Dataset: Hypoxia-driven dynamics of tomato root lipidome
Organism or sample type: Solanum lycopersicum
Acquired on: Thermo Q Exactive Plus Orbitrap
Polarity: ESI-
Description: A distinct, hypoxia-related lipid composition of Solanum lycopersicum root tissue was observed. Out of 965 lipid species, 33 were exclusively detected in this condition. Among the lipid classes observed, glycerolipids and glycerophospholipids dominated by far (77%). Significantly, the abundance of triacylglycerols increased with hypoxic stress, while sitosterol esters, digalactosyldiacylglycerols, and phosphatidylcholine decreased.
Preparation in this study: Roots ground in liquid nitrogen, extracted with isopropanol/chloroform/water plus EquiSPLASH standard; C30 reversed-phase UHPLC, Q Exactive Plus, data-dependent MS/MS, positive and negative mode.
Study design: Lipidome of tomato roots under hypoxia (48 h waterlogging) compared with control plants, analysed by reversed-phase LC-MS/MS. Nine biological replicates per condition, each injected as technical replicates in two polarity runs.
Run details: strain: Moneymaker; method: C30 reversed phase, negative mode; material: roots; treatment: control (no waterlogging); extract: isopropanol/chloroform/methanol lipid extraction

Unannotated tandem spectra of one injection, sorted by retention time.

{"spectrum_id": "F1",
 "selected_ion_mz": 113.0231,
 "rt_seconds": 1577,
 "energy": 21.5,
 "ms2": [[68.994,1000]]}

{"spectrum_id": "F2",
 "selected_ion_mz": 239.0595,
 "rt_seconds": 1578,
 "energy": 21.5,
 "ms2": [[112.067,32],[195.138,342],[206.942,105],[223.028,1000]]}

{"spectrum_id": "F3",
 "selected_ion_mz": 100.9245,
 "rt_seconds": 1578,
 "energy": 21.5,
 "ms2": [[57.033,35],[70.033,41],[70.040,217],[100.925,1000]]}

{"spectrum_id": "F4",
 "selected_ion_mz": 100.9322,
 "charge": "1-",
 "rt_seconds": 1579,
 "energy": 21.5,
 "ms2": [[99.924,311],[100.925,370],[100.932,1000],[100.944,166],[100.966,21],[101.023,13]]}

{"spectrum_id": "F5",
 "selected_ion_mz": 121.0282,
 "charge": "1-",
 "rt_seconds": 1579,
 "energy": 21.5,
 "ms2": [[63.784,19],[69.377,19],[69.986,19],[71.107,44],[71.111,53],[73.839,21],[94.028,65],[121.028,1000]]}

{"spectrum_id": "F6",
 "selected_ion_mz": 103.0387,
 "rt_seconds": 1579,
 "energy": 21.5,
 "ms2": [[51.963,51],[57.033,1000],[59.049,239],[103.039,301]]}

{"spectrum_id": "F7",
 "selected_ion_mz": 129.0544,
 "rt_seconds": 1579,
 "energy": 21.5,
 "ms2": [[68.962,241],[85.028,1000],[101.023,263],[129.054,233]]}

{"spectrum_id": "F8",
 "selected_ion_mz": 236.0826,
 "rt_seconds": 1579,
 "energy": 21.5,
 "ms2": [[70.033,66],[91.930,279],[103.919,408],[107.925,113],[125.169,82],[145.929,173],[146.176,74],[146.937,86],[174.008,304],[176.025,860],[178.040,1000],[178.906,85],[203.865,173],[203.940,202],[204.940,337],[215.947,72],[236.086,144]]}

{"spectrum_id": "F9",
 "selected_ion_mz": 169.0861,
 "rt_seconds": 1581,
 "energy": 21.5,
 "ms2": [[69.033,37],[70.990,28],[71.049,78],[77.893,30],[83.049,57],[97.064,79],[125.060,89],[125.096,1000],[134.865,44],[169.086,443]]}

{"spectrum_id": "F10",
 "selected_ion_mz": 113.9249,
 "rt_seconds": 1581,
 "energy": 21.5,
 "ms2": [[57.033,40],[59.049,50],[68.994,1000],[69.998,930],[97.930,36],[113.925,275]]}

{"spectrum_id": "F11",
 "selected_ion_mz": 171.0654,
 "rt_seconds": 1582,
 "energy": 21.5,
 "ms2": [[109.065,97],[111.080,111],[127.075,1000],[171.065,483]]}

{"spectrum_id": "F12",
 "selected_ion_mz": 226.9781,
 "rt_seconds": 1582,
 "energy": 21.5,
 "ms2": [[68.994,76],[112.984,1000]]}

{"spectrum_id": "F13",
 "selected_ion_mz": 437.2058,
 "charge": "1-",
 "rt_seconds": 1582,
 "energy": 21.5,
 "ms2": [[68.994,85],[70.899,100],[70.903,42],[112.984,1000],[291.121,22]]}

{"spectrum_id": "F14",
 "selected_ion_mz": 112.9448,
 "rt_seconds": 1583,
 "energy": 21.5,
 "ms2": [[68.994,1000]]}

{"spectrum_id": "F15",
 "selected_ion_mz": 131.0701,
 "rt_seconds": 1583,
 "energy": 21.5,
 "ms2": [[85.064,400],[87.044,1000],[90.101,109],[99.924,313],[113.023,173],[113.925,648],[131.070,940]]}

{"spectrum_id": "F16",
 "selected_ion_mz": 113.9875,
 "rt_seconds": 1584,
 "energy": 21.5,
 "ms2": [[57.033,29],[59.049,43],[68.994,1000],[69.998,793],[97.930,52],[113.988,195]]}

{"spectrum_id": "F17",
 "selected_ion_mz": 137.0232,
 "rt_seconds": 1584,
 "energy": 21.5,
 "ms2": [[70.954,555],[93.033,839],[93.044,160],[108.020,177],[137.023,1000]]}

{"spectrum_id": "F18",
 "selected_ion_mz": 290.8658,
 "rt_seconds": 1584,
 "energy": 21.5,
 "ms2": [[78.037,23],[112.984,33],[164.888,102],[180.202,25],[181.032,30],[203.775,23],[225.060,25],[247.167,25],[258.848,51],[258.876,1000],[290.865,41]]}

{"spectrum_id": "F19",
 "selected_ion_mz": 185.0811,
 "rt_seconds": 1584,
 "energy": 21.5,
 "ms2": [[59.012,65],[103.898,40],[123.080,94],[125.096,199],[138.889,108],[139.888,63],[140.866,54],[140.899,645],[141.091,614],[141.904,85],[156.894,1000],[167.070,68],[185.081,436]]}

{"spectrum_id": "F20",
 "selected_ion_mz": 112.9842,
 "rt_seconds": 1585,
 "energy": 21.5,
 "ms2": [[68.994,1000],[70.045,24],[112.984,94]]}

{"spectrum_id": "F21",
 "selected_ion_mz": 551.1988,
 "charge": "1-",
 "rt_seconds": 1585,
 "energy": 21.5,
 "ms2": [[68.994,89],[112.984,1000]]}

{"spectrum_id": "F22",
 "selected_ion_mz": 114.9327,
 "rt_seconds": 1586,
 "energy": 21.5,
 "ms2": [[59.012,49],[59.049,38],[68.994,662],[69.998,44],[71.012,57],[71.049,61],[71.054,60],[71.058,167],[97.930,102],[99.924,557],[114.933,1000]]}

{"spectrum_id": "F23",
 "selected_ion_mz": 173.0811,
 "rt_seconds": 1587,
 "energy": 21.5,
 "ms2": [[59.012,63],[71.020,90],[89.978,19],[99.924,26],[111.043,22],[111.080,573],[112.084,24],[112.984,25],[116.928,45],[127.111,30],[128.880,42],[129.054,35],[129.091,60],[129.878,471],[145.034,24],[155.034,28],[156.893,27],[173.081,1000]]}

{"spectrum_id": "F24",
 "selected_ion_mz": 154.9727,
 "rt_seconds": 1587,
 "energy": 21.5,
 "ms2": [[58.990,116],[60.986,259],[68.994,176],[101.037,23],[110.983,33],[111.080,21],[112.984,1000],[154.973,45]]}

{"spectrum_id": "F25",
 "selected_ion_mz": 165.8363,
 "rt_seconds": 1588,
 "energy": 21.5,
 "ms2": [[58.923,18],[165.836,1000]]}

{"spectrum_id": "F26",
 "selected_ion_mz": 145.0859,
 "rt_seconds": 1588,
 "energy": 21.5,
 "ms2": [[83.049,164],[99.080,99],[99.924,67],[100.932,375],[101.059,243],[101.932,49],[115.919,1000],[116.920,148],[116.927,54],[145.086,143]]}

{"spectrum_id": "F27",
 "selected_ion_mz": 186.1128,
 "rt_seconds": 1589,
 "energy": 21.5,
 "ms2": [[57.974,26],[70.894,24],[70.896,24],[70.900,74],[97.064,27],[97.914,25],[117.984,17],[125.096,671],[127.888,95],[139.888,92],[141.903,114],[142.095,34],[142.897,267],[143.071,25],[158.892,341],[186.113,1000]]}

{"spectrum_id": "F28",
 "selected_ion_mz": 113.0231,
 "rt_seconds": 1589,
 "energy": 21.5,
 "ms2": [[68.994,1000]]}

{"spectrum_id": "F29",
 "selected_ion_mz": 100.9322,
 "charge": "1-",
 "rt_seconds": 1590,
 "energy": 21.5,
 "ms2": [[99.924,347],[100.925,419],[100.932,1000],[101.023,15]]}

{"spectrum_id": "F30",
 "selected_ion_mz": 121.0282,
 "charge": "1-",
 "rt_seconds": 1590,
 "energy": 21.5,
 "ms2": [[71.107,58],[71.111,86],[77.866,22],[94.029,43],[121.028,1000]]}

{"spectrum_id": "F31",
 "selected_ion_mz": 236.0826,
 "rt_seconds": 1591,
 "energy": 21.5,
 "ms2": [[71.002,202],[71.006,181],[87.924,120],[91.930,179],[103.919,339],[106.943,66],[107.925,91],[112.984,74],[133.977,75],[135.992,64],[145.929,143],[146.937,65],[161.884,63],[174.009,220],[176.024,813],[178.040,1000],[190.928,153],[203.865,113],[203.902,81],[203.940,161],[204.940,117],[236.083,205]]}

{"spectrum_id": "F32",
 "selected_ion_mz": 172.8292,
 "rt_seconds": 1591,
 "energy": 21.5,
 "ms2": [[54.004,26],[59.012,38],[70.080,189],[70.085,61],[83.049,33],[111.080,758],[112.984,35],[127.111,33],[128.880,33],[129.054,45],[129.091,57],[129.878,185],[155.886,28],[172.830,1000]]}

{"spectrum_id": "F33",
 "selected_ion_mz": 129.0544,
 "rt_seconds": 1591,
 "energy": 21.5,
 "ms2": [[61.987,218],[84.983,301],[85.028,1000],[99.924,253],[101.023,439],[129.054,295]]}

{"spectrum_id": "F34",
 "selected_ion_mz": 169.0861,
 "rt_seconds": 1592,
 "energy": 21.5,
 "ms2": [[71.049,86],[74.881,37],[79.899,30],[97.064,60],[123.080,56],[125.059,67],[125.096,1000],[134.864,68],[159.187,36],[169.086,470]]}

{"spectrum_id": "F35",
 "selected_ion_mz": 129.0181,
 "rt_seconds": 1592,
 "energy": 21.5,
 "ms2": [[85.028,1000],[129.018,754]]}

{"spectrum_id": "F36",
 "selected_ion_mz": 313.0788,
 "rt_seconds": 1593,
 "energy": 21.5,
 "ms2": [[70.881,215],[75.007,821],[91.021,1000],[92.903,36],[112.984,57],[163.839,77],[255.232,103],[297.047,54]]}

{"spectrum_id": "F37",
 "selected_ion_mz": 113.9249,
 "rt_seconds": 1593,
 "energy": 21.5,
 "ms2": [[59.049,48],[68.994,1000],[69.998,900],[97.930,69],[113.925,482]]}

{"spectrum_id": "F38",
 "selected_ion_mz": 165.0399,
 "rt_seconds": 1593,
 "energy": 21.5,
 "ms2": [[68.965,1000],[68.969,761],[71.032,62],[74.035,65],[93.033,71],[96.959,85],[121.028,475],[147.157,66],[149.008,893],[165.040,498]]}

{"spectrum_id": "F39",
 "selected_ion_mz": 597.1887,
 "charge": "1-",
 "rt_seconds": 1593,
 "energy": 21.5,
 "ms2": [[100.932,236],[112.984,192],[115.919,558],[141.024,83],[144.008,73],[158.974,1000],[217.201,77],[418.042,105],[488.404,95]]}

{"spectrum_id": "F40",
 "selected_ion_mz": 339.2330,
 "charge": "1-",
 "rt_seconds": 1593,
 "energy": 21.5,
 "ms2": [[163.111,35],[339.233,1000]]}

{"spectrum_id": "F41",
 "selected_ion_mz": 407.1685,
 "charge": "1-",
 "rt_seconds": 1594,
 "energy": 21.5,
 "ms2": [[61.940,46],[68.994,71],[70.039,506],[112.984,1000],[114.149,60],[236.164,62]]}

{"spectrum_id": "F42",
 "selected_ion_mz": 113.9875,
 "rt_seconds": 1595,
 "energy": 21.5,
 "ms2": [[57.033,63],[59.049,64],[68.994,1000],[69.998,871],[75.978,20],[95.029,27],[97.930,52],[113.987,160]]}

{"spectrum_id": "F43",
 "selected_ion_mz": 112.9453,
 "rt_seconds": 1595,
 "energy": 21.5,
 "ms2": [[68.994,1000]]}

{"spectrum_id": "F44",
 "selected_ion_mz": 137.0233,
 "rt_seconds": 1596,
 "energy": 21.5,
 "ms2": [[91.938,104],[93.028,119],[93.033,884],[108.021,135],[137.023,1000]]}

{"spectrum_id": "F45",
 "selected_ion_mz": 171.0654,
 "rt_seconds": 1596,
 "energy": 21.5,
 "ms2": [[83.049,62],[109.064,167],[118.131,57],[126.023,55],[127.075,1000],[127.103,57],[127.112,140],[150.168,59],[171.065,403]]}

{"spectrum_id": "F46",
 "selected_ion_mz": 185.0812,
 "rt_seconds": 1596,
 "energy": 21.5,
 "ms2": [[58.076,41],[76.961,43],[97.064,69],[113.096,60],[118.078,42],[123.080,85],[125.096,179],[138.890,83],[140.899,713],[141.055,64],[141.091,596],[156.894,1000],[167.070,50],[185.081,408]]}

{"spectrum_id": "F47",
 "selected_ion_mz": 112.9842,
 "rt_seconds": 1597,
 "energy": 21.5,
 "ms2": [[68.994,1000],[112.984,98]]}

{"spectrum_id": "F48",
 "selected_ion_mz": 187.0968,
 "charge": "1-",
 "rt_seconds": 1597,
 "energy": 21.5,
 "ms2": [[59.012,19],[70.043,32],[70.047,52],[84.937,10],[99.924,26],[100.016,10],[115.920,16],[116.927,14],[125.059,12],[125.096,477],[126.099,30],[142.897,89],[143.070,25],[143.898,117],[154.822,10],[158.892,150],[159.893,187],[169.086,16],[175.940,12],[187.097,1000]]}

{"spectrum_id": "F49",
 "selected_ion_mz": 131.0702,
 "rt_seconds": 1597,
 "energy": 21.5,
 "ms2": [[59.012,90],[69.033,131],[82.968,103],[85.065,466],[87.044,1000],[88.952,95],[99.924,314],[113.023,196],[113.925,447],[131.070,512]]}

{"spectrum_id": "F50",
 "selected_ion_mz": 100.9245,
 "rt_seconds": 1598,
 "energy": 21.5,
 "ms2": [[80.870,26],[100.925,1000]]}

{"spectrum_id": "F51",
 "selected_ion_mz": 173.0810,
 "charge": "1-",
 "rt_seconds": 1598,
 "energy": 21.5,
 "ms2": [[59.012,49],[61.997,19],[69.022,482],[78.924,21],[99.924,28],[106.924,22],[111.080,568],[112.984,20],[129.054,32],[129.091,51],[129.878,185],[173.081,1000]]}

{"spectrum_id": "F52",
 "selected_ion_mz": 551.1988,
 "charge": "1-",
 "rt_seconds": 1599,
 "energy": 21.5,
 "ms2": [[68.994,88],[71.021,48],[112.984,1000]]}

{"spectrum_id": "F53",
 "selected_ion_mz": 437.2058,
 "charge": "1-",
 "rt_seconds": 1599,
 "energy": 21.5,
 "ms2": [[52.793,23],[68.609,28],[68.994,102],[70.405,200],[72.583,22],[74.639,28],[87.976,23],[112.984,1000],[135.782,23],[165.342,25]]}

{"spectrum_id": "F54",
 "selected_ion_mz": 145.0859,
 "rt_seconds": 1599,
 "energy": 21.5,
 "ms2": [[83.049,139],[99.080,66],[99.924,57],[100.932,411],[101.059,168],[101.932,40],[115.919,1000],[116.920,111],[116.927,55],[145.086,125]]}

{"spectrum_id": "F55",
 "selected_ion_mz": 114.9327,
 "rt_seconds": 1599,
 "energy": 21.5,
 "ms2": [[59.049,36],[68.994,750],[71.012,42],[97.930,85],[99.924,481],[114.933,1000]]}

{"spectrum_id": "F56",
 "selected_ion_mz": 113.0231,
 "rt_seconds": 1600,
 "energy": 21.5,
 "ms2": [[68.994,1000]]}

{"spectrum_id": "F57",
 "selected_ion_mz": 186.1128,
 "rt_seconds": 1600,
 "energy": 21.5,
 "ms2": [[69.902,192],[90.869,17],[97.064,22],[97.914,18],[125.096,584],[139.888,31],[141.904,26],[142.093,20],[142.123,15],[142.897,145],[158.892,191],[186.113,1000]]}

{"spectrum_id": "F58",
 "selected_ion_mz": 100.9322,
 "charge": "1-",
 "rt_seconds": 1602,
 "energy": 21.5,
 "ms2": [[83.930,12],[100.932,1000]]}

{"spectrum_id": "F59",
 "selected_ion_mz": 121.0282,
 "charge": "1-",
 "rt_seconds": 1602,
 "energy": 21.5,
 "ms2": [[54.942,19],[81.900,21],[90.078,20],[94.029,37],[121.028,1000]]}

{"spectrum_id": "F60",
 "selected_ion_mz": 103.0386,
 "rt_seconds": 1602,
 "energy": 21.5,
 "ms2": [[57.033,1000],[59.049,285],[100.924,82],[103.038,285]]}

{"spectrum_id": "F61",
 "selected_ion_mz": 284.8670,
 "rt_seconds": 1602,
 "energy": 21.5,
 "ms2": [[61.024,51],[107.848,37],[112.984,99],[158.890,103],[176.961,42],[212.123,38],[252.877,1000],[284.869,45]]}

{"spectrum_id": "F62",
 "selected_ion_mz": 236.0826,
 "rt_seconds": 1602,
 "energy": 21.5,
 "ms2": [[69.048,85],[75.891,83],[87.924,210],[90.932,75],[91.113,78],[91.930,255],[103.919,435],[135.993,131],[145.929,173],[162.892,118],[174.009,233],[176.024,707],[178.040,1000],[190.928,109],[194.035,87],[203.864,180],[203.941,173],[204.940,190],[236.084,277]]}

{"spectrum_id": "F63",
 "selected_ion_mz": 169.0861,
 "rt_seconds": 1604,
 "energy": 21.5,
 "ms2": [[58.937,32],[69.033,39],[71.049,92],[97.064,46],[123.080,49],[125.059,96],[125.096,1000],[134.864,102],[169.086,374]]}
